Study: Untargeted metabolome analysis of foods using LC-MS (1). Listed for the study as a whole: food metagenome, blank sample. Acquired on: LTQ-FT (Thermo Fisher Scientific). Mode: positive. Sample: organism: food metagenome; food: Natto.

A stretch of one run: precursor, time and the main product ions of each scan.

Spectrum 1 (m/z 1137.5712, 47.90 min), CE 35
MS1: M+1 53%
945.4323=100
1008.0951=87
1018.3267=81
1118.6653=69
987.6351=66
794.6749=66
879.0674=64
702.2497=53
1006.3126=48
1120.6169=46
673.4997=46
783.5676=39
496.2346=35
941.7866=31
918.4722=29
1092.4106=27
694.4642=26
867.4728=26
522.2604=25
657.9117=25
1081.4092=23
546.4297=23
1068.9214=22
648.6738=22
1119.7579=22
917.4224=22
889.3497=20
1075.6602=19

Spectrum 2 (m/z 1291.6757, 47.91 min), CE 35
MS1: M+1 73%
1079.5024=100
729.4263=5

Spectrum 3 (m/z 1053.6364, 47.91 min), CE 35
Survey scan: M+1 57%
775.4362=100
629.4321=91
742.5380=11
662.2759=5
1035.6818=5

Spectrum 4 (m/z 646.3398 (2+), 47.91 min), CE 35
729.3594=100
563.4109=98
730.3571=49
564.5405=28
531.5848=19
1010.5880=17
1009.5217=16
1110.5684=16
1111.5702=12
555.9570=10
1080.5757=7
1062.5658=7
1079.4849=7
1061.6260=5
823.4252=5
283.1714=4

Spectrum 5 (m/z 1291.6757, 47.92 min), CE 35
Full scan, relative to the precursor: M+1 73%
1079.5265=100
1080.5331=9
729.4006=5

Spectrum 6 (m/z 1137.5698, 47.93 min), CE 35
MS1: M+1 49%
1021.3086=100
1119.3469=84
1005.9353=80
1071.0369=48
1120.2397=48
793.5055=41
1022.4619=40
976.1084=40
889.3403=37
1082.8188=35
1001.5228=34
1057.9568=33
1115.1210=32
1092.2056=32
1048.3209=30
1029.4598=29
988.4705=27
1006.6860=26
890.5509=26
1062.7246=26
1072.2927=25
909.5857=25
1075.8678=25
1003.4661=23
794.6952=23
970.3745=23
971.8484=23
1053.8929=22

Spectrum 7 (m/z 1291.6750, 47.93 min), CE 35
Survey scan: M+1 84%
1079.5425=100
729.3561=5

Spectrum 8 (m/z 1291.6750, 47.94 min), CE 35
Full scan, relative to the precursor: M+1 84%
1079.5662=100
1080.5793=8

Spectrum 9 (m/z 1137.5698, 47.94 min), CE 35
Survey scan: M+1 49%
621.0724=100
451.7183=78
427.2976=75
1120.7983=66
860.4297=63
1024.7699=63
764.9670=63
871.6066=55
1036.9227=54
615.2817=51
481.4012=49
839.1896=48
1029.9534=44
946.6495=37
920.6991=36
888.2109=36
1121.6562=36
877.7471=35
580.1887=34
1076.8221=32
1008.3369=29
878.9841=29
474.8603=28
763.7414=28
1064.9830=26
583.6066=25
957.7528=24
738.6104=24

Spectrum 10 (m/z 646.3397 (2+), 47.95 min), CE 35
729.3902=100
563.3931=85
730.4439=59
564.4982=39
531.5721=23
1010.6423=17
1009.5355=16
1110.5945=14
1111.5623=13
1080.6211=7
1079.5737=7
556.0145=6
1061.5837=5
628.5364=5
1062.5222=5
283.2172=5

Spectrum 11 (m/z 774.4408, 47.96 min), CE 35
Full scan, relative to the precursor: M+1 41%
588.3518=100
756.5755=79
657.3565=63
546.0262=30
615.6558=27
755.7266=24
389.3001=23
727.6965=22
511.7129=18
662.0466=17
738.1927=16
581.4523=16
659.1614=15
730.5163=15
725.4366=14
417.3253=14
291.7046=14
715.3936=13
687.3965=13
350.3198=12
512.3947=12
627.5644=12
685.5535=11
757.6191=11
731.8431=11
626.0380=10
599.7581=9
478.3685=8

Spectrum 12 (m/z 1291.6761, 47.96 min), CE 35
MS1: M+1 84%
1079.5441=100
1080.6082=15
729.3678=5

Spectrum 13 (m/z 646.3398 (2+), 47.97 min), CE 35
729.3558=100
563.4174=76
730.4007=42
564.3602=27
531.6249=23
1009.5536=17
1110.5703=14
1010.6196=14
1111.5671=12
555.9357=8
1061.5333=7
1079.5414=6
1080.5649=6
628.4836=5

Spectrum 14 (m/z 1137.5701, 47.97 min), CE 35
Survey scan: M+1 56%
1025.7435=100
1103.5466=82
1057.3779=81
897.7019=74
881.4124=69
1083.0618=68
1121.7847=53
1007.3656=53
514.4609=46
788.4890=44
751.6522=43
1058.1196=41
502.2977=40
544.4602=39
666.7491=39
619.4500=36
1107.6530=35
1118.0544=34
1102.6097=28
678.2752=28
780.9951=27
665.3132=27
624.5913=25
879.0894=25
594.1127=25
856.9005=25
549.3071=23
1008.9648=23

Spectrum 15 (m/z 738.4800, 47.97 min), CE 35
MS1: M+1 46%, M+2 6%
538.4248=100
328.1826=34
720.4348=28
607.4800=19
411.2599=7

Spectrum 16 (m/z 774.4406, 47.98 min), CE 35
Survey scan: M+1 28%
588.2412=100
475.1411=17

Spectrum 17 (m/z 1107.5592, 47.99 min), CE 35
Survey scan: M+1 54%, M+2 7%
1088.6797=100
1089.8140=92
893.2130=82
1031.7587=81
976.7671=81
1032.9270=69
1063.5259=64
583.2762=59
988.2000=59
905.2117=55
825.7850=53
934.1631=52
895.3784=50
788.5662=49
863.0751=49
854.6340=46
1077.3201=43
1074.5874=43
1023.9263=42
975.4519=42
912.1445=38
896.0500=37
950.1897=36
960.4651=34
1000.5878=33
1018.6890=32
744.9708=31
848.2606=31

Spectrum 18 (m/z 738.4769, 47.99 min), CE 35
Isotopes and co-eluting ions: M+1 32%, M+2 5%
538.3755=100
328.1981=33
720.5235=25
607.3719=22
411.2179=8

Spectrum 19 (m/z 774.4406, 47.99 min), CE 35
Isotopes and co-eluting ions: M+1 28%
589.2397=100
757.3262=43
588.1553=39
733.0817=35
662.0507=25
758.3588=25
724.6895=25
716.4265=22
760.8889=19
560.4418=19
475.1748=19
678.7549=16
744.8775=16
762.9166=13
709.3998=13
643.2117=13
656.1696=12
610.1905=11
644.1406=11
558.3904=11
569.0561=10
701.3080=10
527.1437=9
593.9922=9
301.1773=9
766.3622=9
671.5342=8
350.9813=8

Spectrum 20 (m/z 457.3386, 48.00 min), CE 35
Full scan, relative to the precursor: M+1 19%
326.1191=100
245.2458=41
439.1967=26
231.1492=24
227.0429=19
213.1222=16
281.2429=15
411.2096=7

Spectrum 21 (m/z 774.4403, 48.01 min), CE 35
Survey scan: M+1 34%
588.2564=100
475.1534=15

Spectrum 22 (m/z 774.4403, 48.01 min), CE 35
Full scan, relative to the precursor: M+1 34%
589.2430=100
475.9403=34
757.4965=27
588.2715=23
720.2377=16
709.4503=14
748.2648=13
715.7125=13
526.6125=11
677.5551=11
660.2410=10
687.4463=10
731.1048=10
694.5895=9
534.9957=9
739.7086=7
591.5847=7
530.6854=7
420.5024=7
766.3928=6
455.3231=6
339.2979=6
742.2405=5
650.7828=5
651.8793=5
643.4917=5
664.9171=5
525.4570=5

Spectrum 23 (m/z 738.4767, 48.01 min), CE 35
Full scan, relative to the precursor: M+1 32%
538.4271=100
328.2208=31
720.3889=24
607.4725=23
411.3445=7

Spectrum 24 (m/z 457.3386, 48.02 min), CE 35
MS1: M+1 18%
326.1718=100
245.2244=52
439.1607=28
231.1839=24
281.1631=19
213.0464=17
227.1512=17
411.1630=7
340.2482=5

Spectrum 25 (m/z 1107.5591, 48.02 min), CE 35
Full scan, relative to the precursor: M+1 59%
774.5281=100
1035.1213=88
537.1163=88
1089.5751=86
1083.5598=74
346.3094=73
1048.4133=71
1087.5314=71
908.4249=69
1090.8232=65
617.5896=59
1056.7732=58
991.6243=52
1063.5547=51
600.4021=51
845.7560=47
535.6093=44
619.5544=40
895.8008=38
983.9133=37
894.5802=36
780.1459=35
416.3675=35
857.7990=35
866.3557=34
682.3297=33
750.3162=32
1095.0055=31

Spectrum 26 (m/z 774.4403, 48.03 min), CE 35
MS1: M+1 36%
588.2603=100
589.3279=96
475.1252=15
476.2243=13

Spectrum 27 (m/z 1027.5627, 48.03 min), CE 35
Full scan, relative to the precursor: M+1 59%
815.4760=100
563.3802=6

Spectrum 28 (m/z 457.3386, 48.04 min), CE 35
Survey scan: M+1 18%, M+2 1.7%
326.2126=100
245.1008=58
439.2239=30
213.0534=22
231.1691=19
281.2251=19
227.0889=18
411.2959=9
340.0098=4

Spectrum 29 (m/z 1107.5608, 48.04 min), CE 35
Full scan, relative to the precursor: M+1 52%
1089.6804=100
997.5261=60
1074.2296=33
1090.5184=31
1057.9915=27
1079.7089=21
923.0603=21
811.6215=20
583.9854=19
976.0114=16
966.5084=16
897.8005=15
527.5822=14
815.7754=13
740.3099=13
871.3502=12
994.4517=12
736.0715=12
1060.8726=11
1061.6964=11
989.6799=9
918.3798=9
1063.8998=9
958.2695=9
770.6823=8
780.7709=8
1072.8958=8
586.5576=8

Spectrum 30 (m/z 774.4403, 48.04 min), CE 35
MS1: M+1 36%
590.2514=100
589.2957=66
588.2461=19
476.2301=12
477.2620=9
475.2042=7
